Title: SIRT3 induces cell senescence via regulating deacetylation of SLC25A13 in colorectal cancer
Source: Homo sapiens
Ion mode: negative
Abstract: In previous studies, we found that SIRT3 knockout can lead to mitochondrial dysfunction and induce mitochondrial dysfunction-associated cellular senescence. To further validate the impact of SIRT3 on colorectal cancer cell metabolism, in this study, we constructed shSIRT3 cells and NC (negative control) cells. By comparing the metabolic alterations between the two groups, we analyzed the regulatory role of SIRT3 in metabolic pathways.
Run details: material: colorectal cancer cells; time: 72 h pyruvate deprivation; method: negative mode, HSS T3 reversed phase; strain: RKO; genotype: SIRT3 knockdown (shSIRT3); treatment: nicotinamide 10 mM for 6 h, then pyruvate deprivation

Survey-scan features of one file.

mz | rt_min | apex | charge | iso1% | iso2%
442.0171 | 1.71 | 2.5e5 | - | - | -
930.1497 | 1.71 | 2.5e5 | - | - | -
201.0104 | 1.71 | 2.4e5 | - | - | -
234.9534 | 1.71 | 2.2e5 | - | - | -
435.0404 | 1.71 | 2.0e5 | - | - | -
301.0901 | 1.73 | 2.1e6 | - | - | -
213.0362 | 1.73 | 1.2e6 | - | - | -
323.0719 | 1.73 | 8.1e5 | - | - | -
201.0498 | 1.73 | 7.3e5 | - | - | -
285.9419 | 1.73 | 6.3e5 | - | - | -
182.0302 | 1.73 | 3.6e5 | - | - | -
240.0477 | 1.73 | 3.4e5 | - | - | -
339.9976 | 1.73 | 3.4e5 | - | - | -
241.0696 | 1.73 | 3.2e5 | - | - | -
290.0869 | 1.73 | 3.0e5 | - | - | -
337.0671 | 1.73 | 2.9e5 | - | - | -
235.0184 | 1.73 | 2.7e5 | - | - | -
99.0433 | 1.73 | 2.5e5 | - | - | -
445.0410 | 1.73 | 2.0e5 | - | - | -
336.1119 | 1.73 | 2.0e5 | - | - | -
209.9962 | 1.74 | 9.5e5 | - | - | -
479.1059 | 1.74 | 8.6e5 | - | - | -
362.0491 | 1.74 | 7.9e5 | - | - | -
164.0196 | 1.74 | 3.7e5 | - | - | -
390.9866 | 1.74 | 3.2e5 | - | - | -
403.0295 | 1.74 | 2.9e5 | - | - | -
263.0580 | 1.74 | 2.6e5 | - | - | -
392.9843 | 1.74 | 2.5e5 | - | - | -
240.0361 | 1.74 | 2.4e5 | - | - | -
323.0446 | 1.74 | 2.4e5 | - | - | -
504.0608 | 1.74 | 2.0e5 | - | - | -
315.0869 | 1.74 | 2.0e5 | - | - | -
512.0185 | 1.74 | 2.0e5 | - | - | -
111.0292 | 1.74 | 1.9e5 | - | - | -
278.0536 | 1.76 | 1.6e6 | 1 | 12 | 36
363.0967 | 1.76 | 9.2e5 | - | - | -
279.0834 | 1.76 | 8.1e5 | - | - | -
283.9440 | 1.76 | 8.0e5 | - | - | -
275.9125 | 1.76 | 7.0e5 | - | - | -
107.0344 | 1.76 | 5.7e5 | - | - | -
174.0390 | 1.76 | 5.3e5 | - | - | -
249.9657 | 1.76 | 4.8e5 | - | - | -
474.0759 | 1.76 | 3.2e5 | - | - | -
108.0183 | 1.76 | 3.2e5 | - | - | -
336.9744 | 1.76 | 2.7e5 | - | - | -
290.9858 | 1.76 | 2.4e5 | - | - | -
94.9789 | 1.76 | 2.3e5 | - | - | -
145.0236 | 1.76 | 2.1e5 | - | - | -
301.0653 | 1.76 | 1.9e5 | - | - | -
139.0243 | 1.76 | 1.8e5 | - | - | -
286.0157 | 1.77 | 8.8e5 | - | - | -
295.9713 | 1.77 | 6.3e5 | - | - | -
401.0148 | 1.77 | 3.8e5 | - | - | -
382.9827 | 1.77 | 2.9e5 | - | - | -
388.9889 | 1.77 | 2.6e5 | - | - | -
141.0174 | 1.77 | 2.5e5 | - | - | -
297.9703 | 1.77 | 2.3e5 | - | - | -
353.9296 | 1.77 | 2.3e5 | - | - | -
260.0562 | 1.77 | 2.2e5 | - | - | -
127.0382 | 1.77 | 2.2e5 | - | - | -
98.9540 | 1.77 | 2.1e5 | - | - | -
359.0696 | 1.77 | 1.9e5 | - | - | -
242.0769 | 1.79 | 1.7e6 | 1 | 15 | -
288.0825 | 1.79 | 1.0e6 | - | - | -
299.0919 | 1.79 | 4.8e5 | - | - | -
399.0173 | 1.79 | 3.2e5 | - | - | -
363.9586 | 1.79 | 2.7e5 | - | - | -
164.0369 | 1.81 | 1.2e6 | - | - | -
293.9729 | 1.81 | 1.1e6 | - | - | -
216.0297 | 1.81 | 9.3e5 | - | - | -
173.0186 | 1.81 | 8.9e5 | - | - | -
325.0316 | 1.81 | 7.8e5 | - | - | -
308.8841 | 1.81 | 6.0e5 | - | - | -
347.0384 | 1.81 | 5.1e5 | - | - | -
300.0712 | 1.81 | 4.5e5 | - | - | -
175.0231 | 1.81 | 3.6e5 | - | - | -
187.0707 | 1.81 | 3.5e5 | - | - | -
345.0090 | 1.81 | 3.2e5 | - | - | -
292.9651 | 1.81 | 3.1e5 | - | - | -
338.9709 | 1.81 | 2.7e5 | - | - | -
442.9859 | 1.81 | 2.6e5 | - | - | -
397.0186 | 1.81 | 2.5e5 | - | - | -
334.9762 | 1.81 | 1.9e5 | - | - | -
412.9964 | 1.81 | 1.7e5 | - | - | -
421.0044 | 1.82 | 6.3e5 | - | - | -
143.0079 | 1.82 | 6.2e5 | - | - | -
146.9948 | 1.82 | 3.7e5 | - | - | -
297.9521 | 1.82 | 2.4e5 | - | - | -
412.9228 | 1.82 | 2.3e5 | - | - | -
373.0275 | 1.82 | 1.9e5 | - | - | -
148.9919 | 1.82 | 1.8e5 | - | - | -
134.0453 | 1.84 | 2.2e6 | - | - | -
360.0510 | 1.84 | 1.5e6 | 1 | 14 | -
391.0145 | 1.84 | 1.1e6 | - | - | -
424.0745 | 1.84 | 6.7e5 | - | - | -
647.0611 | 1.84 | 2.8e5 | - | - | -
289.0667 | 1.84 | 2.8e5 | - | - | -
161.8739 | 1.84 | 2.3e5 | - | - | -
343.0534 | 1.84 | 2.2e5 | - | - | -
380.9856 | 1.85 | 8.9e5 | - | - | -
